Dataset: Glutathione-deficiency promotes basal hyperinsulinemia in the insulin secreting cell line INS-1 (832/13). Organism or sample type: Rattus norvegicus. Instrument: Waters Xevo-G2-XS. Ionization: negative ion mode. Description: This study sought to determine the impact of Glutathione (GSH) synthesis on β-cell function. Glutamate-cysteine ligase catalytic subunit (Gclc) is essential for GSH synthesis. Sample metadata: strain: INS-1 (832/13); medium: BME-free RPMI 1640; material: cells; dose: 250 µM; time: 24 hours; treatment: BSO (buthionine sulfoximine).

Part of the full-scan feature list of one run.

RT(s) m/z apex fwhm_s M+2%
44 828.575 3.2e5 5 -
44 868.606 2.7e5 5 20
44 800.552 2.2e5 3 -
44 864.577 2.0e5 5 -
44 814.554 1.6e5 3 -
44 748.804 1.3e5 2 -
44 838.559 1.2e5 4 -
44 820.586 1.2e5 3 -
44 892.608 1.0e5 4 -
44 812.539 9.0e4 2 -
45 738.509 1.8e6 2 27
45 776.547 1.4e6 3 13
45 736.495 9.3e5 2 -
45 816.571 8.9e5 3 -
45 742.542 8.3e5 3 -
45 840.577 8.0e5 4 -
45 804.574 7.5e5 3 14
45 844.606 3.4e5 3 22
45 770.569 2.9e5 5 -
45 842.587 2.8e5 3 -
45 764.806 1.5e5 2 -
45 712.493 1.2e5 2 -
45 762.792 1.1e5 2 -
45 780.554 9.5e4 3 36
45 818.586 8.0e5 3 -
45 744.552 5.6e5 3 -
45 714.508 4.5e5 3 -
45 730.539 1.1e5 3 -
45 671.466 1.1e5 3 -
45 700.497 8.8e4 3 -
45 716.523 9.6e5 3 8
45 688.492 2.0e5 3 -
49 255.235 3.2e5 3 -
49 325.183 1.9e5 46 5
50 255.232 3.3e5 10 -
52 819.523 1.1e5 6 -
53 157.122 2.8e5 3 -
55 283.263 2.2e5 36 -
57 143.107 2.3e6 4 -
57 309.205 1.7e5 3 -
57 924.676 1.6e5 3 41
57 900.675 1.0e5 3 -
57 902.687 9.3e4 3 11
61 255.232 2.5e5 4 -
64 255.235 2.2e5 5 -
65 342.087 9.9e4 15 -
68 80.916 1.7e5 12 -
68 78.917 1.2e5 12 -
70 255.232 2.0e5 4 -
70 134.046 6.8e5 15 -
71 296.082 1.7e5 15 -
75 255.235 2.1e5 15 -
78 122.974 1.3e5 55 -
86 138.056 1.5e5 8 -
86 166.049 8.2e5 8 1
95 747.517 9.8e4 7 -
96 134.046 5.4e5 6 -
97 255.232 2.2e5 4 -
97 296.082 1.1e5 6 -
97 242.174 1.3e5 7 1
99 232.925 9.0e4 7 -
107 121.029 8.9e4 25 -
107 255.235 1.3e5 3 -
108 255.232 1.2e5 31 -
121 509.286 1.4e5 24 -
132 772.530 1.2e5 3 -
132 892.607 9.2e4 3 59
133 792.556 4.4e5 6 -
133 866.592 4.3e5 3 -
133 868.606 3.5e5 3 15
133 852.577 2.7e5 3 -
133 794.570 3.0e5 3 14
133 854.591 2.2e5 3 16
133 774.540 1.2e5 4 -
133 748.528 4.2e5 3 -
133 746.514 2.8e5 3 -
133 864.576 1.7e5 3 -
133 850.563 1.2e5 3 -
134 750.536 1.6e5 4 -
134 840.577 6.4e5 3 -
134 826.560 4.4e5 3 -
135 722.511 4.0e5 3 13
135 842.588 2.0e5 4 -
135 828.575 1.4e5 4 -
136 844.606 4.3e5 3 17
136 770.570 3.8e5 3 12
136 788.530 3.4e5 3 -
136 830.592 3.2e5 3 16
136 766.540 1.0e6 5 23
136 764.523 5.9e5 3 -
137 816.577 5.2e5 3 -
137 742.541 4.3e5 4 -
137 762.510 4.8e5 3 -
137 802.561 3.6e5 3 -
137 818.591 9.3e5 3 9
137 744.557 8.2e5 3 6
137 804.578 6.3e5 3 8
137 714.506 9.7e4 6 -
138 738.507 2.7e5 3 28
138 790.554 1.0e6 5 -
138 730.539 9.2e4 4 -
138 716.523 6.8e5 3 8
138 776.544 5.5e5 3 11
140 688.492 8.6e4 3 -
144 118.041 1.7e5 14 -
150 134.046 1.5e6 7 -
156 685.530 8.9e4 10 -
159 312.099 3.6e5 6 -
159 314.096 8.9e4 6 -
160 311.094 1.8e5 5 -
163 509.286 1.1e5 2 -
165 528.305 1.6e5 7 -
166 508.339 5.3e5 6 3
166 578.302 1.4e5 5 46
166 558.330 6.9e5 5 23
167 436.282 1.1e5 5 3
168 556.315 4.4e5 5 -
168 506.324 4.3e5 5 -
169 504.308 1.4e5 5 -
170 554.303 1.4e5 5 -
170 909.551 1.0e5 8 -
170 883.536 1.3e6 8 -
170 885.552 1.3e6 8 11
170 834.530 1.7e5 14 -
170 480.308 8.4e5 7 2
171 530.301 8.2e5 5 24
171 881.520 1.8e5 8 -
171 524.278 1.5e5 4 -
171 528.292 1.2e5 4 -
172 162.042 1.1e6 9 -
173 857.520 6.8e5 8 -
173 500.279 3.3e5 4 12
174 859.531 1.5e5 8 -
174 478.293 1.9e5 7 -
175 198.954 1.4e5 42 -
178 508.339 1.5e5 2 3
178 452.279 8.8e4 5 3
178 558.330 1.5e5 2 27
179 506.324 1.1e5 2 -
179 556.316 1.0e5 2 -
180 258.922 1.0e5 12 -
182 530.301 2.1e5 2 30
182 480.308 2.0e5 2 3
184 258.922 1.0e5 20 -
185 302.957 1.4e5 7 15
185 141.981 2.9e5 8 -
185 140.984 1.0e5 8 -
186 139.985 2.4e6 9 -
189 885.555 1.5e6 2 12
189 883.534 8.1e5 3 -
189 881.520 1.2e5 2 -
190 857.521 6.0e5 2 19
191 298.070 1.8e5 7 29
199 352.131 1.0e5 3 3
200 267.073 2.6e5 6 -
202 130.888 1.1e5 22 34
202 128.890 9.2e4 22 -
203 448.308 8.7e5 2 2
204 240.193 1.8e5 2 -
206 314.208 3.2e5 2 1
206 166.017 1.1e6 2 3
206 196.028 1.3e5 2 -
206 152.001 7.4e5 2 3
206 289.151 3.5e5 2 -
206 245.060 2.8e5 2 -
206 288.146 2.2e5 2 -
206 279.101 1.5e5 2 -
207 443.254 1.0e5 3 34
207 198.954 1.4e5 3 -
207 443.259 1.1e5 2 33
207 258.922 2.5e5 4 -
212 252.156 9.1e5 3 -
212 251.152 4.2e5 3 -
214 190.037 5.6e5 16 -
214 134.046 1.8e5 10 -
216 187.041 3.7e5 2 3
218 212.074 5.7e5 53 -
225 263.106 1.8e6 4 4
225 549.205 1.0e5 3 10
226 245.060 3.5e5 3 3
237 526.165 3.4e5 2 6
239 147.044 3.7e5 4 1
239 164.072 2.8e6 5 1
241 203.082 1.1e6 3 1
245 130.087 2.7e6 6 -
253 134.046 1.8e5 2 -
254 283.163 1.0e5 3 -
255 299.138 2.8e6 4 7
255 637.240 1.6e5 3 20
256 130.087 2.6e6 6 -
256 214.049 2.3e5 5 6
256 566.166 1.7e5 3 19
256 495.090 1.4e5 3 18
256 228.063 9.0e5 5 6
256 593.070 8.9e4 3 26
257 410.002 9.2e4 4 18
257 424.017 1.8e5 5 18
257 521.993 1.3e5 5 25
261 882.767 1.1e5 5 67
262 352.946 2.8e6 5 20
